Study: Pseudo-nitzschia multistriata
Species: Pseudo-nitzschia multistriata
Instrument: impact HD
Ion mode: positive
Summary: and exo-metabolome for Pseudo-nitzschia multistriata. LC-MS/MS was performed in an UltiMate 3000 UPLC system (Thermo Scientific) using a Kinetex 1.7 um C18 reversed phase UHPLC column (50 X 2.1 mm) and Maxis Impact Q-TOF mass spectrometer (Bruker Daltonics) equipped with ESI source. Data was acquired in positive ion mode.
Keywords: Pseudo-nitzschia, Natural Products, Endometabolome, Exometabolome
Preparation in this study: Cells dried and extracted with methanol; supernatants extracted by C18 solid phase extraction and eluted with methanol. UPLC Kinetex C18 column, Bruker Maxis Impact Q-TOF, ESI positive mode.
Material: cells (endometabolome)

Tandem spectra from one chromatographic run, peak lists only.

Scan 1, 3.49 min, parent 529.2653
71.0460	3
81.0313	2
85.0645	9
95.0499	9
97.0655	2
109.0684	6
111.0830	5
123.0858	9
127.0077	3
127.1164	2
137.1025	3
151.1207	3
190.9777	6
193.1733	6
211.1849	61
212.1872	11
229.1957	8
230.2014	2
247.2094	5
285.2283	100
286.2316	20
287.2323	2
303.2386	6
304.2404	2

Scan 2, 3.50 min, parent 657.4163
107.0517	10
109.0677	58
110.0722	10
119.0536	9
121.0683	11
145.0722	14
147.0531	14
149.0687	81
150.0724	10
157.0752	14
159.0544	12
159.0910	11
173.0711	13
184.0493	28
197.1107	13
211.0901	10
215.1225	38
225.1071	15
267.1575	11
279.1591	11
280.1690	11
281.1746	10
339.1839	18
353.0999	15
537.2495	11
555.2571	11
581.2391	12
587.1992	10
591.2225	13
595.2537	28
596.2551	11
597.2658	11
623.2515	33
624.2517	16
637.2733	10
655.2775	100

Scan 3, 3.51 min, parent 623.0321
125.9612	4
287.9312	3
289.9294	6
290.9131	5
291.9233	4
311.9340	4
329.9445	5
331.9407	10
351.9503	10
353.9444	5
373.9554	4
393.9632	24
395.9600	4
413.9700	15
415.9651	13
455.9807	18
457.9776	7
475.9883	22
477.9845	37
540.0031	93
541.0062	11
558.0142	29
559.0168	4
565.2430	4
575.2287	7
607.2557	7
623.0320	100

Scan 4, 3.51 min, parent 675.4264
105.0365	18
107.0514	18
109.0672	100
121.0324	20
121.0709	16
133.0715	32
135.0498	17
137.0669	40
141.0267	16
145.0725	34
147.0529	15
149.0679	76
157.0746	38
159.0536	19
159.0918	25
161.0699	34
171.0924	28
179.0826	19
183.0926	16
184.0495	68
199.1253	16
215.1204	16
221.1122	22
223.1239	22
235.1270	23
549.2095	19
565.2397	22
581.2402	28
593.2411	29
594.2391	21
613.2640	17
625.2656	18
641.2603	45
642.2621	21
655.3968	31
673.2867	18

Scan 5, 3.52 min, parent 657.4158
105.0364	10
109.0672	83
119.0549	15
133.0695	14
135.0506	11
143.0558	11
145.0725	11
147.0528	10
149.0680	100
157.0751	19
159.0545	10
159.0894	10
161.0684	10
169.0772	11
171.0906	16
173.1075	10
183.0936	12
184.0516	10
195.0953	10
199.1262	11
207.0962	10
209.1109	12
211.0916	13
213.1058	10
215.1232	40
221.1109	12
223.0912	14
235.1291	10
259.1273	10
281.1709	13
293.1747	11
427.2558	10
563.2284	17
591.2203	13
623.2458	13
655.2811	13

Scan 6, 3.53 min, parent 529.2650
81.0323	3
85.0639	5
95.0498	11
97.0645	2
108.9936	2
109.0677	11
111.0859	4
123.0868	3
127.0064	6
137.1025	8
190.9769	4
193.1746	5
211.1850	72
212.1887	12
229.1976	10
230.1993	2
247.2071	7
285.2281	100
286.2314	22
303.2398	7

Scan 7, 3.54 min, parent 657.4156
105.0358	10
107.0504	10
109.0676	72
119.0541	23
121.0695	20
133.0720	10
135.0512	11
137.0670	14
143.0581	10
145.0726	25
147.0525	40
149.0684	100
150.0719	10
157.0746	19
161.0707	10
169.0767	15
171.0909	10
173.1079	10
184.0503	10
197.1093	27
199.0902	10
201.1057	11
207.0943	10
211.0902	12
213.1086	10
215.1219	37
225.1074	14
280.1665	10
281.1742	17
293.1775	17
305.1768	15
307.1934	10
371.2293	11
427.2595	11
597.3906	10
657.4159	9

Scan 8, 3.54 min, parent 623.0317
287.9330	6
289.9272	4
331.9429	11
351.9490	6
353.9434	4
373.9524	4
393.9621	17
395.9529	4
413.9684	14
415.9640	14
455.9816	16
457.9804	4
475.9886	17
477.9840	31
478.9767	4
540.0035	92
541.0076	10
558.0151	34
559.0178	5
607.2523	4
623.0317	100

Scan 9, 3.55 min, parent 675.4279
109.0678	24
149.0686	27
184.0496	27
197.1101	7
215.1231	6
225.1091	6
253.1180	10
400.1560	6
404.1891	30
405.1920	11
431.1786	7
432.1841	14
460.1822	6
492.2076	26
493.2133	10
507.1993	6
521.2120	6
522.2195	6
539.2223	8
549.2112	28
550.2149	11
553.2431	12
554.2501	13
555.2491	6
563.2301	10
581.2380	42
582.2416	16
591.2278	6
591.2549	6
613.2659	43
614.2686	18
623.2531	10
641.2614	100
642.2646	45
643.2698	8
673.2882	16

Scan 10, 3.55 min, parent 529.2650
83.0489	5
84.9929	2
85.0627	6
95.0494	11
97.0662	5
108.9941	4
109.0678	9
111.0859	2
113.0985	4
117.0593	2
119.0556	2
123.0860	8
127.0074	8
129.0243	3
133.0690	3
135.0881	3
137.1029	5
147.0887	3
151.1213	5
157.0740	2
159.0920	3
184.0482	3
190.9806	6
193.1709	7
194.9816	4
199.1238	3
201.1463	2
211.1841	78
212.1901	19
229.1963	13
238.0854	2
267.1997	2
285.2270	100
286.2299	23
303.2399	7
359.2474	14

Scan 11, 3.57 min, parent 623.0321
269.9211	5
274.9153	4
287.9316	4
289.9280	7
290.9119	4
291.9256	4
331.9414	10
351.9500	9
353.9470	4
373.9545	6
393.9633	21
399.2434	4
413.9689	13
415.9649	11
455.9814	14
457.9780	6
474.2054	4
475.9888	22
477.9835	33
478.9875	4
519.2357	5
535.2312	12
536.2382	4
540.0034	97
541.0054	11
547.2308	8
548.2235	6
549.2069	4
558.0151	31
563.2258	8
564.2366	5
573.2090	4
591.2237	12
592.2288	6
607.2498	8
623.0319	100

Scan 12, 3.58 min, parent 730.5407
124.9695	2
184.0499	100
185.0520	6
548.2395	4
565.2444	2
575.2280	2
579.2598	3
580.2660	15
581.2664	4
603.2242	3
607.2526	3
635.2516	18
636.2542	8
637.2581	2
667.2773	11
668.2818	5
699.3034	4
700.3015	2
730.5375	4

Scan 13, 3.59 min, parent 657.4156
513.1731	8
514.1769	3
523.1935	2
525.2101	22
526.2137	7
527.1946	6
528.1945	3
547.2314	3
555.1849	26
556.1887	9
586.2038	6
601.2289	100
602.2312	38
603.2304	6
627.2780	2
629.2253	5
655.2780	17

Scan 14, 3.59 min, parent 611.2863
465.2230	3
475.2052	3
476.2223	3
477.2265	2
505.2173	2
519.2346	2
520.2457	2
521.2448	4
535.2293	2
538.2512	5
549.2466	24
550.2503	11
551.2631	3
552.2285	2
553.2079	3
553.2479	2
567.2936	4
568.2956	3
577.2437	2
579.2258	13
580.2258	10
581.2367	5
581.2665	4
582.2746	2
591.2610	5
592.2576	2
608.2632	7
609.2701	100
611.2808	20

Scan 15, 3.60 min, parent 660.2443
109.0681	6
149.0685	6
184.0505	9
469.1809	2
513.1719	15
514.1760	9
515.1757	4
523.1951	3
524.1969	2
525.2109	30
526.2122	15
527.1968	11
528.1963	5
555.1861	21
556.1894	11
557.1865	6
574.2412	3
585.2673	3
586.2063	8
587.2066	4
588.2049	2
601.2294	100
602.2322	52
603.2308	24
604.2284	5
629.2230	6
657.2615	4
658.2655	2

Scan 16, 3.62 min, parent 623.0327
125.9609	4
245.9203	5
269.9203	4
287.9323	5
289.9287	8
290.9127	4
329.9464	4
331.9440	10
333.9344	4
351.9486	9
353.9455	4
371.9575	4
373.9565	5
393.9620	18
395.9623	4
413.9717	16
415.9661	13
455.9829	19
457.9792	6
475.9895	23
477.9853	35
478.9824	4
540.0037	100
541.0055	13
558.0161	30
623.0318	98

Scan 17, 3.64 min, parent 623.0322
125.9613	5
245.9175	3
247.9156	3
269.9229	4
274.9151	4
287.9340	5
289.9278	7
291.9202	3
329.9450	4
331.9423	14
349.9534	3
351.9488	8
352.9327	4
353.9454	4
393.9619	16
413.9703	14
415.9648	9
416.9627	4
455.9807	17
457.9791	8
475.9869	19
477.9845	35
478.9839	7
540.0024	99
541.0024	12
547.2338	4
548.2354	4
558.0139	30
559.0136	4
607.2513	9
608.2560	4
623.0327	100

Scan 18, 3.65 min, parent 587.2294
145.0718	1
177.1019	4
207.0795	2
263.1506	2
455.2160	8
456.2178	2
467.2184	2
468.1914	2
481.1954	3
482.2029	10
483.2130	14
484.2180	9
485.2211	3
496.1808	1
497.1826	2
499.2158	3
500.2159	5
501.2252	4
510.2002	2
511.2084	22
512.2228	6
513.2085	3
514.2175	2
524.2300	2
525.2125	3
526.2080	2
527.2072	11
528.2102	4
529.2261	2
541.2390	2
543.2354	15
544.2399	8
545.2528	2
567.2628	2
585.2711	2
587.2277	100

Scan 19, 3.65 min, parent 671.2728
107.0514	18
109.0677	58
119.0537	25
137.0664	23
143.0570	21
149.0681	59
157.0750	25
159.0550	19
159.0900	24
161.0711	20
173.1063	22
179.0854	19
184.0494	85
197.1097	29
211.1280	19
215.1234	22
249.1426	21
388.1585	26
416.1544	27
418.1653	21
444.1506	51
476.1787	59
477.1812	20
506.2206	18
519.2336	19
563.2277	42
564.2308	30
569.2421	21
577.2450	30
605.2416	35
611.2817	21
637.2656	100
638.2722	55
639.2722	38
641.2628	28
669.2851	72

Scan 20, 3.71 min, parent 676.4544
109.0685	16
121.0696	4
143.0557	4
145.0712	4
147.0526	4
149.0683	10
157.0757	5
161.0707	5
163.0865	18
173.0722	4
179.0826	4
184.0494	57
195.0941	5
213.1082	4
215.1231	4
222.1222	4
289.1665	6
513.1699	4
523.1903	3
555.2225	8
556.2234	5
595.2538	69
596.2582	27
597.2631	11
601.2931	10
602.2994	3
615.2448	32
616.2468	12
617.2375	100
618.2432	36
619.2450	7
629.2994	4
641.2589	7
659.3113	5
673.2801	9
674.2880	6

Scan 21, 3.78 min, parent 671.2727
109.0669	5
289.1639	7
497.2154	6
513.2438	11
517.2204	6
519.2362	6
535.2346	6
540.2690	6
541.2505	5
555.2202	15
556.2242	5
563.2274	13
564.2389	5
567.2565	5
569.2411	5
585.2679	11
587.2314	14
588.2355	5
589.2386	5
595.2515	20
596.2634	9
597.2697	6
613.2379	6
615.2432	28
616.2482	11
627.2431	15
628.2521	23
629.2610	100
630.2626	39
631.2631	8
637.2653	8
638.2614	5
639.2767	11
641.2275	6
669.2548	13
671.2764	52

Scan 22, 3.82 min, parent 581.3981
109.0675	100
119.0536	23
121.0706	21
131.0555	17
133.0697	22
135.0499	31
143.0571	33
145.0734	25
147.0521	42
149.0676	22
157.0738	38
159.0538	24
161.0700	20
169.0755	29
171.0926	26
173.1072	25
183.0916	22
185.1081	27
195.0953	25
197.1093	19
199.1249	18
207.0956	24
209.1111	38
211.1252	15
215.1236	15
221.1116	23
223.1266	21
225.1070	14
249.1431	25
259.1307	19
277.1805	19
411.2624	21
478.2315	39
537.2500	27
538.2508	16
581.4011	35

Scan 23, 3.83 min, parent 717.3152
509.2510	4
511.2703	6
523.2289	5
537.2481	9
538.2547	5
554.2529	4
555.2551	5
556.2634	5
565.2425	7
566.2442	4
567.2246	4
567.2579	5
580.2653	4
581.2387	24
582.2463	14
583.2559	6
596.2637	18
597.2693	43
598.2755	24
599.2773	7
609.2329	4
624.2560	8
625.2635	12
626.2731	5
641.2585	8
642.2670	7
653.2612	4
656.2851	5
657.2877	6
683.2737	22
684.2775	9
685.2894	14
686.2922	4
699.3029	8
715.3001	100
717.3125	30

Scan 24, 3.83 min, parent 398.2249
109.0687	11
119.0478	12
121.0718	15
137.0594	13
148.9951	100
159.0915	19
179.0418	12
181.0584	15
183.0401	18
184.0487	21
224.0519	11
237.0902	10
240.0842	72
241.0880	21
266.0660	17
267.0708	23
268.0788	50
269.0863	20
296.1192	12
369.1829	13
398.2278	43

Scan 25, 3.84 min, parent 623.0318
420.2241	11
448.2196	12
449.2252	8
452.2158	10
465.2222	10
466.2307	12
475.2073	7
477.2230	32
478.2276	8
491.2042	11
492.2116	11
492.2453	14
493.2542	16
494.2587	10
503.2410	14
521.2220	18
521.2495	25
522.2540	10
523.2292	7
535.2304	12
536.2398	59
537.2449	30
538.2552	100
539.2589	34
540.0046	18
547.2319	12
549.2513	9
565.2428	59
566.2479	37
567.2525	7
579.2586	7
581.2758	29
607.2551	31
608.2618	92
609.2661	24
623.0326	39

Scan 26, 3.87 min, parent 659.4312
105.0375	25
109.0677	97
119.0545	22
121.0706	31
133.0716	19
135.0505	18
137.0661	16
145.0724	30
147.0510	19
149.0700	49
157.0745	35
159.0540	21
161.0713	24
171.0924	33
173.0711	20
173.1075	25
184.0500	22
185.1094	27
195.0941	25
197.1098	30
209.1124	22
211.1299	16
213.1062	22
215.1224	28
225.1110	20
237.1431	21
263.1608	19
539.2635	46
540.2635	22
553.2396	17
565.2485	16
583.2520	25
598.2807	21
625.2260	19
639.2828	24
657.2912	100

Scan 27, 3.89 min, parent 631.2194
467.1815	2
468.1883	1
482.2468	2
495.1784	3
496.1807	2
499.2104	5
500.2153	5
523.1756	3
525.1863	3
526.1964	5
527.2056	15
528.2104	8
529.2161	3
537.2208	6
538.2289	2
539.1683	2
540.1759	2
544.2062	3
545.2135	3
553.2756	2
554.2778	4
555.2009	15
555.2789	6
556.2045	7
558.2194	2
567.2921	2
568.2895	4
571.1984	11
572.2006	5
581.2107	3
587.2265	11
588.2334	6
627.3098	4
628.3129	23
629.3115	5
631.2204	100

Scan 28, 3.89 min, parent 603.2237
420.2241	9
459.2119	9
462.2048	10
475.2066	22
476.2160	24
477.2252	19
485.2304	18
486.1951	13
488.2191	11
491.2019	15
492.2085	27
498.2012	26
499.2099	29
500.2142	17
502.2307	11
503.2396	44
504.2519	15
515.2451	26
517.2196	11
521.2448	22
526.1973	9
527.2042	35
529.2263	11
531.2365	87
544.2123	10
546.2808	19
547.2344	36
548.2407	14
549.2491	32
550.2560	65
559.2327	100
563.2614	14
577.2438	27
579.2590	22
591.2609	90
603.2249	28

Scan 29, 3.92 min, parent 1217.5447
587.2280	3
589.2429	24
590.2486	8
591.2593	100
592.2628	23
593.2612	5
607.2546	5
608.2608	3
609.2724	33
610.2725	14
611.2682	4
631.2276	4
632.2153	2
737.4246	2
738.4267	2

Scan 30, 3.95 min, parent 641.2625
270.1167	2
421.1373	2
465.2247	5
466.2240	2
479.2398	13
480.2469	3
493.2544	11
494.2551	5
503.2439	4
519.2374	3
520.2471	2
521.2175	2
523.2375	7
524.2380	5
536.2286	2
537.2464	13
538.2488	9
539.2619	2
547.2298	11
548.2372	5
551.2631	21
552.2719	100
553.2736	42
554.2772	9
565.2399	4
579.2594	18
580.2640	5
581.2606	2
599.2867	2
607.2561	8
608.2576	4
609.2324	6
611.2538	3
621.2740	3
623.2644	2
639.2811	40

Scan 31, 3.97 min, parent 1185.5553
593.2754	100
594.2788	41
595.2821	10

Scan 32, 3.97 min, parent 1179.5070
587.2279	28
588.2308	16
589.2347	8
591.2603	3
593.2752	100
594.2786	32
595.2811	6

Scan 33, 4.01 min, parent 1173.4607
587.2278	100
588.2314	30
589.2372	7
590.2260	3
591.2705	3
593.2740	94
594.2719	12
595.2797	3

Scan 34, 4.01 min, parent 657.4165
105.0361	27
107.0517	32
109.0680	95
119.0529	38
121.0682	28
133.0716	45
135.0510	29
137.0668	31
143.0573	33
145.0724	53
147.0528	38
149.0680	100
155.0800	70
157.0751	70
159.0547	58
159.0903	63
161.0697	40
171.0924	40
173.1067	31
183.0925	32
185.1087	42
195.0952	40
197.1099	46
201.1061	28
209.1118	51
211.0917	30
211.1271	40
215.1228	57
221.1127	28
223.1270	43
235.1283	35
237.1441	27
247.1303	28
249.1449	29
251.1629	29
281.1749	32

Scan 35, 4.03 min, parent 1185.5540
587.2266	12
587.2840	4
588.2369	4
591.2353	3
593.2729	100
594.2794	43
595.2853	19
596.2729	5

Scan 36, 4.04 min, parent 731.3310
184.0496	100
185.0526	7
554.2507	3
581.2722	4
597.2717	9
598.2754	5
612.2966	5
613.2983	7
614.3030	3
641.2639	3
656.2843	7
657.2894	7
699.3043	22
700.3080	8
701.3103	3
731.3315	26

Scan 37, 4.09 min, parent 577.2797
105.0366	10
119.0528	10
121.0688	6
133.0701	7
135.0518	6
143.0575	9
145.0733	10
151.0482	10
155.0584	6
157.0735	17
165.0649	23
169.0759	9
171.0916	13
173.1080	14
181.0772	7
183.0925	16
185.1101	7
195.0935	9
197.1096	8
203.1211	9
207.0946	8
207.1140	6
209.1111	9
211.1248	6
221.1142	11
221.1315	11
223.1271	7
235.1305	10
247.1321	12
261.1449	6
263.1627	8
273.1496	6
299.1688	6
373.2440	6
489.3327	23
577.2805	100

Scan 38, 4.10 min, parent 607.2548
95.0519	7
107.0544	9
119.0516	7
157.0807	6
171.0965	9
269.2127	6
287.2287	9
288.2281	7
317.1706	7
379.2757	8
424.2239	6
459.2153	7
476.2136	7
486.2039	9
499.2067	11
503.2397	12
504.2510	6
521.2435	6
523.2345	6
531.2340	17
535.2341	7
545.2126	7
547.2349	47
548.2276	10
548.2612	11
549.2095	11
549.2432	16
550.2513	20
559.2287	22
563.2693	7
575.2249	10
577.2526	6
591.2613	29
605.2602	7
605.4499	9
607.2577	100

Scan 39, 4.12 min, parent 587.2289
119.0531	3
133.0674	2
143.0556	3
145.0725	2
151.0485	3
157.0744	3
158.0791	2
173.1107	3
183.0967	2
195.0916	2
209.1104	2
383.3278	2
454.2141	2
455.2109	7
456.2252	5
481.1990	8
482.2079	7
483.2138	19
484.2197	11
485.2257	6
489.3223	2
499.2097	2
500.2135	5
501.2168	2
511.2094	23
512.2145	7
513.2221	3
527.2053	15
528.2083	8
529.2160	2
531.2379	3
533.2475	3
543.2355	19
544.2432	7
585.2670	2
587.2279	100

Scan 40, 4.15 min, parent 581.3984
107.0525	33
119.0539	60
121.0704	36
133.0719	38
143.0563	53
145.0727	47
147.0538	31
151.0493	48
157.0750	100
159.0894	34
165.0656	76
169.0753	46
171.0901	49
173.1085	68
183.0936	56
185.1078	38
189.1022	39
195.0943	60
196.1024	31
197.1105	64
203.1223	45
207.0956	43
207.1163	34
209.1110	54
221.1334	100
223.1280	42
235.1295	52
247.1307	44
249.1456	43
259.1313	33
261.1476	50
263.1635	44
352.2301	38
487.3183	43
489.3330	76
581.3967	74
